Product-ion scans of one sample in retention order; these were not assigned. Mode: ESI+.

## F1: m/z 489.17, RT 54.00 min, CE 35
strong (>30%): 471.13 315.14 297.15 279.15
medium (5-30%): 479.78 470.47 445.35 443.17 269.12 252.89 251.26 240.85 227.12
weak (<5%): 473.54 461.46 453.48 429.22 255.05 253.58 239.17 235.36 222.13

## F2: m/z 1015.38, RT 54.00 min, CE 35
strong (>30%): 1000.32 997.48 996.77 965.09 961.54 934.48 850.42 823.22 804.96 613.13 595.25 571.34 514.04 399.30
medium (5-30%): 855.52 851.55 833.37 789.35 777.15 686.13 651.60 525.43

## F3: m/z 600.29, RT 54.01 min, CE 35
strong (>30%): 453.29 368.27 308.12 275.23 178.94
medium (5-30%): 583.45 582.37 525.44 471.25 292.93 257.16
weak (<5%): 590.60 567.42 564.40 559.07 528.89 360.28 291.19 290.07 271.95 232.97 215.02

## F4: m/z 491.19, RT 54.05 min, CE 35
strong (>30%): 317.00 299.02
medium (5-30%): 473.02 288.96 271.10 255.05 203.11
weak (<5%): 445.13 281.21 257.19 253.12 217.16 160.99

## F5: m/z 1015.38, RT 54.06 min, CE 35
strong (>30%): 997.05 886.39 877.95 869.43 822.87 726.28 694.93 582.87
medium (5-30%): 978.16 969.63 928.57 924.69 853.55 852.73 825.13 746.27 736.48 655.67

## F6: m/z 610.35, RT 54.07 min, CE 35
strong (>30%): 593.37 592.39
medium (5-30%): 594.46 539.41 521.28 473.30 389.37 372.33 360.33 358.26 222.20
weak (<5%): 575.39 540.35 535.53 523.76 522.41 471.22 430.58 371.24 359.44 293.31

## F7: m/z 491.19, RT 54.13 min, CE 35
strong (>30%): 317.05 299.06
medium (5-30%): 473.22 281.07 271.11 255.15 203.12
weak (<5%): 482.57 360.35 289.11 253.11

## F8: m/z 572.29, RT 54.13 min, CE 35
strong (>30%): 392.87 375.07 374.46 357.06 230.96
medium (5-30%): 562.51 554.38 553.06 410.96 410.23 248.90 233.09
weak (<5%): 563.49 556.15 555.28 537.13 527.34 466.95 379.42 339.12 252.99 213.04

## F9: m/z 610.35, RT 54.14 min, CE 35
strong (>30%): 593.38 592.33
medium (5-30%): 539.44 524.19 521.41 473.27 358.19 222.08
weak (<5%): 594.40 574.62 535.24 471.34 430.38 389.22 372.28 360.36 359.28

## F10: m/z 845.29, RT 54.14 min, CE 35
strong (>30%): 826.37 813.53 682.53 674.03
medium (5-30%): 832.21 827.22 816.55 812.14 766.19 717.17 712.35 683.42 674.67 664.65 657.72 653.26 652.12 643.40 639.38 624.82 616.26 416.15

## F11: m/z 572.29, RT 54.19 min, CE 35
strong (>30%): 374.87 356.99 230.94
medium (5-30%): 410.79 393.06 374.05 248.91
weak (<5%): 555.14 554.37 553.57 397.97 392.41 379.19 339.19 233.12 212.94

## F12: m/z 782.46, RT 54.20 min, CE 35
strong (>30%): 764.48 471.25
medium (5-30%): 765.54 763.58 746.54 592.50 472.36
weak (<5%): 747.52 736.45 711.42 693.44 583.48 582.43 581.36 561.41 543.48 530.38 526.36 454.28 453.30 333.24

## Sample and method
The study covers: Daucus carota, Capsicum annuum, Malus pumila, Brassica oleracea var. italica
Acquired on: LTQ-FT (Thermo Fisher Scientific)
Run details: organism: Solanum melongena; tissue: fruit; isolate: KDRI2022_SE62_KP006
Title: LC-MS analysis of 15 vegetables and fruits
Accession: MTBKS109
